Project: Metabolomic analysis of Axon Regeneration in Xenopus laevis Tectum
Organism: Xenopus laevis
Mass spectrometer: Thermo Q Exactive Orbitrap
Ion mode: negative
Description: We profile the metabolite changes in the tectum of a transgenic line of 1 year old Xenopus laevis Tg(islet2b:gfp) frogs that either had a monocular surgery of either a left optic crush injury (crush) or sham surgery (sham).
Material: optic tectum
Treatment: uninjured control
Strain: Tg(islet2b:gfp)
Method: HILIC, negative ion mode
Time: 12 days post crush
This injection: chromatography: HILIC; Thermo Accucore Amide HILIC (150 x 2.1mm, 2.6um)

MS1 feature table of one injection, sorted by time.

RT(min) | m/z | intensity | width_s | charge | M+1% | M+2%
5.19 | 219.091 | 1.9e4 | 22 | - | - | -
5.19 | 175.839 | 1.7e4 | 8 | - | - | -
5.21 | 167.836 | 2.2e5 | 10 | - | - | -
5.21 | 99.925 | 2.0e5 | 10 | - | - | -
5.21 | 169.833 | 1.9e5 | 7 | - | - | -
5.21 | 142.928 | 1.9e5 | 10 | - | - | -
5.21 | 102.956 | 1.7e5 | 25 | - | - | -
5.21 | 90.993 | 1.3e5 | 7 | - | - | -
5.21 | 244.096 | 1.3e5 | 22 | - | - | -
5.21 | 172.842 | 1.3e5 | 12 | - | - | -
5.21 | 128.959 | 1.2e5 | 17 | - | - | -
5.21 | 174.839 | 1.1e5 | 9 | - | - | -
5.21 | 154.868 | 1.1e5 | 10 | - | - | -
5.21 | 91.018 | 1.1e5 | 4 | - | - | -
5.21 | 194.906 | 9.6e4 | 13 | - | - | -
5.21 | 90.987 | 8.8e4 | 10 | - | - | -
5.21 | 156.865 | 8.3e4 | 21 | - | - | -
5.21 | 256.822 | 7.2e4 | 26 | - | - | -
5.21 | 171.831 | 7.2e4 | 10 | - | - | -
5.21 | 164.839 | 6.5e4 | 19 | - | - | -
5.21 | 151.873 | 6.0e4 | 19 | - | - | -
5.21 | 104.953 | 5.9e4 | 17 | - | - | -
5.21 | 208.934 | 5.8e4 | 13 | - | - | -
5.21 | 190.921 | 4.6e4 | 22 | - | - | -
5.21 | 246.093 | 4.6e4 | 10 | - | - | -
5.21 | 90.984 | 4.5e4 | 21 | - | - | -
5.21 | 171.830 | 4.2e4 | 21 | - | - | -
5.21 | 160.918 | 4.0e4 | 8 | - | - | -
5.21 | 173.857 | 3.6e4 | 12 | - | - | -
5.21 | 173.828 | 3.3e4 | 10 | - | - | -
5.21 | 182.022 | 2.8e4 | 19 | - | - | -
5.21 | 161.849 | 2.6e4 | 9 | - | - | -
5.21 | 219.845 | 2.5e4 | 18 | - | - | -
5.21 | 118.930 | 2.4e4 | 27 | - | - | -
5.21 | 210.842 | 1.4e4 | 6 | - | - | -
5.23 | 94.924 | 1.0e5 | 13 | - | - | -
5.23 | 87.008 | 7.2e4 | 24 | - | - | -
5.23 | 98.024 | 6.7e4 | 15 | - | - | -
5.23 | 115.039 | 4.3e4 | 24 | - | - | -
5.23 | 100.932 | 4.1e4 | 13 | - | - | -
5.23 | 134.046 | 3.8e4 | 12 | - | - | -
5.23 | 170.944 | 3.2e4 | 10 | - | - | -
5.23 | 102.019 | 3.1e4 | 15 | - | - | -
5.23 | 158.082 | 2.9e4 | 13 | - | - | -
5.23 | 128.932 | 2.6e4 | 26 | - | - | -
5.24 | 70.944 | 1.6e4 | 15 | - | - | -
5.26 | 88.003 | 2.1e5 | 25 | - | - | -
5.26 | 146.921 | 1.4e5 | 9 | - | - | -
5.26 | 140.985 | 1.2e5 | 12 | - | - | -
5.26 | 135.029 | 9.1e4 | 4 | - | - | -
5.26 | 789.375 | 8.7e4 | 13 | - | - | -
5.26 | 253.827 | 7.5e4 | 12 | - | - | -
5.26 | 130.014 | 6.3e4 | 14 | - | - | -
5.26 | 201.122 | 4.7e4 | 29 | - | - | -
5.26 | 121.029 | 4.6e4 | 12 | - | - | -
5.26 | 87.708 | 4.5e4 | 19 | - | - | -
5.26 | 126.979 | 3.5e4 | 8 | - | - | -
5.26 | 119.946 | 2.5e4 | 18 | - | - | -
5.28 | 87.707 | 3.7e4 | 12 | - | - | -
5.31 | 439.685 | 1.4e5 | 6 | - | - | -
5.31 | 443.679 | 8.1e4 | 5 | - | - | -
5.31 | 469.713 | 5.5e4 | 6 | - | - | -
5.31 | 415.647 | 4.6e4 | 5 | - | - | -
5.31 | 411.653 | 3.8e4 | 7 | - | - | -
5.33 | 162.841 | 1.6e5 | 10 | - | - | -
5.33 | 84.950 | 1.2e5 | 7 | - | - | -
5.33 | 437.688 | 8.1e4 | 5 | - | - | -
5.33 | 87.710 | 6.2e4 | 13 | - | - | -
5.33 | 112.998 | 3.1e4 | 6 | - | - | -
5.33 | 91.491 | 2.8e4 | 8 | - | - | -
5.35 | 90.994 | 2.1e5 | 4 | - | - | -
5.35 | 173.084 | 2.0e5 | 5 | 1 | 14 | -
5.35 | 135.075 | 1.2e5 | 6 | - | - | -
5.35 | 179.841 | 7.8e4 | 12 | - | - | -
5.35 | 156.056 | 7.2e4 | 5 | - | - | -
5.35 | 199.799 | 6.9e4 | 6 | - | - | -
5.35 | 261.813 | 4.4e4 | 29 | - | - | -
5.35 | 87.707 | 4.4e4 | 4 | - | - | -
5.35 | 789.344 | 3.6e4 | 5 | - | - | -
5.35 | 207.931 | 3.0e4 | 7 | - | - | -
5.35 | 993.598 | 2.5e4 | 9 | - | - | -
5.35 | 178.904 | 2.1e4 | 5 | - | - | -
5.37 | 146.938 | 2.2e5 | 6 | - | - | -
5.37 | 125.898 | 2.1e5 | 6 | - | - | -
5.37 | 191.855 | 1.4e5 | 4 | - | - | -
5.37 | 127.896 | 1.4e5 | 5 | - | - | -
5.37 | 223.798 | 1.3e5 | 6 | - | - | -
5.37 | 157.872 | 1.1e5 | 6 | - | - | -
5.37 | 185.865 | 1.1e5 | 5 | - | - | -
5.37 | 126.880 | 1.0e5 | 5 | - | - | -
5.37 | 225.796 | 1.0e5 | 5 | - | - | -
5.37 | 157.870 | 1.0e5 | 6 | - | - | -
5.37 | 162.835 | 9.8e4 | 6 | - | - | -
5.37 | 258.916 | 9.0e4 | 6 | - | - | -
5.37 | 297.869 | 8.9e4 | 5 | - | - | -
5.37 | 246.125 | 8.6e4 | 5 | - | - | -
5.37 | 260.141 | 7.7e4 | 13 | - | - | -
5.37 | 188.933 | 7.2e4 | 5 | - | - | -
5.37 | 236.096 | 6.9e4 | 6 | - | - | -
5.37 | 381.161 | 6.0e4 | 5 | - | - | -
5.37 | 307.961 | 5.4e4 | 6 | - | - | -
5.37 | 127.869 | 5.3e4 | 5 | - | - | -
5.37 | 231.932 | 4.6e4 | 6 | - | - | -
5.37 | 248.973 | 4.6e4 | 6 | - | - | -
5.37 | 87.709 | 4.5e4 | 14 | - | - | -
5.37 | 159.869 | 4.4e4 | 6 | - | - | -
5.37 | 105.959 | 4.4e4 | 6 | - | - | -
5.37 | 142.981 | 4.1e4 | 6 | - | - | -
5.37 | 168.875 | 3.9e4 | 13 | - | - | -
5.37 | 141.867 | 3.7e4 | 6 | - | - | -
5.37 | 114.989 | 3.5e4 | 7 | - | - | -
5.37 | 222.830 | 3.5e4 | 6 | - | - | -
5.37 | 181.899 | 3.4e4 | 4 | - | - | -
5.37 | 252.109 | 3.0e4 | 4 | - | - | -
5.37 | 635.793 | 2.6e4 | 9 | - | - | -
5.37 | 194.988 | 2.6e4 | 6 | - | - | -
5.37 | 118.930 | 2.5e4 | 6 | - | - | -
5.37 | 129.975 | 2.4e4 | 5 | - | - | -
5.38 | 235.926 | 2.2e5 | 5 | 1 | 8 | -
5.38 | 204.944 | 2.2e5 | 6 | - | - | -
5.38 | 203.844 | 2.1e5 | 4 | - | - | -
5.38 | 221.800 | 2.0e5 | 6 | - | - | -
5.38 | 215.868 | 1.9e5 | 4 | - | - | -
5.38 | 177.844 | 1.8e5 | 5 | - | - | -
5.38 | 249.942 | 1.6e5 | 5 | - | - | -
5.38 | 157.862 | 1.5e5 | 4 | - | - | -
5.38 | 162.982 | 1.4e5 | 6 | - | - | -
5.38 | 161.849 | 1.4e5 | 5 | - | - | -
5.38 | 182.896 | 1.4e5 | 5 | - | - | -
5.38 | 265.851 | 1.3e5 | 5 | - | - | -
5.38 | 179.841 | 1.3e5 | 3 | - | - | -
5.38 | 232.109 | 1.3e5 | 4 | - | - | -
5.38 | 107.993 | 1.2e5 | 8 | - | - | -
5.38 | 217.865 | 1.2e5 | 6 | - | - | -
5.38 | 163.846 | 1.2e5 | 5 | - | - | -
5.38 | 135.970 | 1.2e5 | 6 | - | - | -
5.38 | 217.860 | 1.1e5 | 4 | - | - | -
5.38 | 211.831 | 1.1e5 | 5 | - | - | -
5.38 | 128.877 | 9.4e4 | 4 | - | - | -
5.38 | 179.902 | 9.2e4 | 5 | - | - | -
5.38 | 208.837 | 9.2e4 | 6 | - | - | -
5.38 | 299.866 | 9.0e4 | 8 | - | - | -
5.38 | 267.848 | 8.7e4 | 4 | - | - | -
5.38 | 180.972 | 8.7e4 | 7 | - | - | -
5.38 | 159.859 | 8.0e4 | 4 | - | - | -
5.38 | 206.840 | 7.5e4 | 5 | - | - | -
5.38 | 159.878 | 7.1e4 | 5 | - | - | -
5.38 | 125.872 | 6.7e4 | 12 | - | - | -
5.38 | 174.864 | 6.5e4 | 4 | - | - | -
5.38 | 222.080 | 6.5e4 | 6 | - | - | -
5.38 | 212.979 | 6.4e4 | 20 | - | - | -
5.38 | 178.977 | 6.4e4 | 7 | - | - | -
5.38 | 250.112 | 6.3e4 | 12 | - | - | -
5.38 | 248.887 | 6.2e4 | 6 | - | - | -
5.38 | 228.994 | 6.2e4 | 9 | - | - | -
5.38 | 68.994 | 6.1e4 | 5 | - | - | -
5.38 | 203.947 | 6.0e4 | 6 | - | - | -
5.38 | 305.964 | 5.8e4 | 6 | - | - | -
5.38 | 148.006 | 5.5e4 | 6 | - | - | -
5.38 | 183.848 | 5.3e4 | 6 | - | - | -
5.38 | 169.873 | 5.0e4 | 9 | - | - | -
5.38 | 238.858 | 5.0e4 | 6 | - | - | -
5.38 | 220.814 | 5.0e4 | 4 | - | - | -
5.38 | 184.886 | 4.9e4 | 6 | - | - | -
5.38 | 186.883 | 4.9e4 | 9 | - | - | -
5.38 | 127.000 | 4.4e4 | 14 | - | - | -
5.38 | 194.915 | 4.4e4 | 5 | - | - | -
5.38 | 145.941 | 4.3e4 | 6 | - | - | -
5.38 | 209.061 | 4.0e4 | 8 | - | - | -
5.38 | 138.019 | 4.0e4 | 30 | - | - | -
5.38 | 109.998 | 3.8e4 | 6 | - | - | -
5.38 | 219.090 | 3.5e4 | 8 | - | - | -
5.38 | 366.870 | 3.1e4 | 7 | - | - | -
5.38 | 227.793 | 2.9e4 | 4 | - | - | -
5.38 | 182.899 | 2.8e4 | 5 | - | - | -
5.38 | 225.897 | 2.8e4 | 8 | - | - | -
5.38 | 263.958 | 2.7e4 | 7 | - | - | -
5.38 | 383.158 | 2.3e4 | 4 | - | - | -
5.38 | 121.003 | 2.0e4 | 10 | - | - | -
5.38 | 162.832 | 1.8e4 | 6 | - | - | -
5.40 | 386.075 | 2.7e4 | 3 | - | - | -
5.47 | 214.135 | 2.3e5 | 4 | 1 | 11 | -
5.47 | 189.931 | 2.1e5 | 4 | - | - | -
5.47 | 177.844 | 2.1e5 | 4 | - | - | -
5.47 | 179.842 | 1.9e5 | 3 | - | - | -
5.47 | 259.817 | 1.9e5 | 4 | - | - | -
5.47 | 200.119 | 1.7e5 | 4 | 1 | 13 | -
5.47 | 161.849 | 1.5e5 | 5 | - | - | -
5.47 | 203.844 | 1.5e5 | 4 | - | - | -
5.47 | 185.865 | 1.4e5 | 4 | - | - | -
5.47 | 127.896 | 1.4e5 | 4 | - | - | -
5.47 | 215.868 | 1.4e5 | 4 | - | - | -
5.47 | 163.846 | 1.3e5 | 5 | - | - | -
5.47 | 173.085 | 1.3e5 | 4 | - | - | -
5.47 | 157.862 | 1.2e5 | 4 | - | - | -
5.47 | 92.927 | 1.1e5 | 7 | - | - | -
5.47 | 126.880 | 1.1e5 | 4 | - | - | -
5.47 | 159.878 | 1.0e5 | 3 | - | - | -
5.47 | 135.970 | 1.0e5 | 4 | - | - | -
5.47 | 211.831 | 9.6e4 | 5 | - | - | -
